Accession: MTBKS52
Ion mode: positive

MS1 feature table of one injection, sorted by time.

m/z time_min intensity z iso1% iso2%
657.615 17.29 3.4e1 - - -
705.707 17.29 3.1e1 - - -
625.658 17.29 3.1e1 - - -
355.286 17.29 2.2e1 - - -
519.465 17.29 2.2e1 - - -
377.332 17.29 1.2e1 - - -
589.542 17.30 4.1e1 - - -
716.705 17.30 3.2e1 - - -
559.498 17.30 2.6e1 - - -
103.961 17.30 2.3e1 - - -
764.752 17.30 2.3e1 - - -
331.207 17.30 1.2e1 - - -
183.198 17.30 1.0e1 - - -
644.615 17.31 5.0e1 - - -
614.571 17.31 4.5e1 - - -
656.624 17.31 4.1e1 - - -
684.639 17.31 3.7e1 - - -
401.288 17.31 3.5e1 - - -
683.625 17.31 3.5e1 - - -
399.310 17.31 3.1e1 - - -
693.711 17.31 2.7e1 - - -
339.350 17.31 2.5e1 - - -
511.503 17.31 2.2e1 - - -
102.093 17.31 2.1e1 - - -
782.732 17.31 1.7e1 - - -
480.459 17.31 1.6e1 - - -
631.583 17.32 5.1e1 - - -
514.539 17.32 1.9e1 - - -
537.520 17.33 4.1e1 - - -
651.666 17.33 4.0e1 - - -
621.446 17.33 3.0e1 - - -
485.376 17.33 1.7e1 - - -
477.436 17.33 1.0e1 - - -
642.601 17.34 4.6e1 - - -
668.610 17.34 3.4e1 - - -
639.667 17.34 3.4e1 - - -
679.694 17.34 3.0e1 - - -
273.172 17.34 2.8e1 - - -
444.352 17.34 1.3e1 - - -
661.639 17.34 5.0e1 - - -
600.536 17.34 4.4e1 - - -
530.469 17.34 2.3e1 - - -
740.697 17.34 2.1e1 - - -
484.502 17.34 1.8e1 - - -
677.663 17.35 4.0e1 - - -
711.672 17.35 2.8e1 - - -
543.465 17.35 2.2e1 - - -
158.971 17.35 1.7e1 - - -
647.633 17.36 5.2e1 - - -
684.625 17.36 4.9e1 - - -
563.529 17.36 4.4e1 - - -
401.294 17.36 4.2e1 - - -
523.508 17.36 3.7e1 - - -
698.666 17.36 3.4e1 - - -
385.297 17.36 3.2e1 - - -
742.511 17.36 3.1e1 - - -
484.399 17.36 1.8e1 - - -
486.509 17.36 1.6e1 - - -
524.518 17.37 5.2e1 - - -
563.539 17.37 4.6e1 - - -
587.531 17.37 4.4e1 - - -
670.624 17.37 3.6e1 - - -
691.531 17.37 3.4e1 - - -
726.674 17.37 2.9e1 - - -
655.591 17.38 4.1e1 - - -
522.502 17.38 4.1e1 - - -
535.501 17.38 3.7e1 - - -
710.688 17.38 3.7e1 - - -
391.296 17.38 3.3e1 - - -
129.992 17.38 2.7e1 - - -
441.319 17.38 2.6e1 - - -
501.400 17.38 1.9e1 - - -
551.544 17.39 4.7e1 - - -
560.517 17.39 4.6e1 - - -
491.432 17.39 2.4e1 - - -
619.464 17.39 2.0e1 - - -
124.089 17.39 1.8e1 - - -
481.460 17.39 1.7e1 - - -
479.432 17.39 1.6e1 - - -
170.102 17.39 1.4e1 - - -
680.673 17.39 5.2e1 - - -
702.698 17.39 4.4e1 - - -
539.540 17.39 3.9e1 - - -
413.275 17.39 3.8e1 - - -
683.644 17.39 3.8e1 - - -
641.575 17.39 3.6e1 - - -
102.128 17.39 3.3e1 - - -
545.472 17.39 2.8e1 - - -
521.484 17.39 2.5e1 - - -
371.280 17.39 2.5e1 - - -
692.521 17.39 1.7e1 - - -
705.521 17.39 1.7e1 - - -
615.552 17.40 4.6e1 - - -
643.587 17.40 4.4e1 - - -
335.280 17.40 1.4e1 - - -
720.705 17.41 5.3e1 - - -
561.516 17.41 4.6e1 - - -
663.479 17.41 4.2e1 - - -
567.569 17.41 4.0e1 - - -
526.538 17.41 4.0e1 - - -
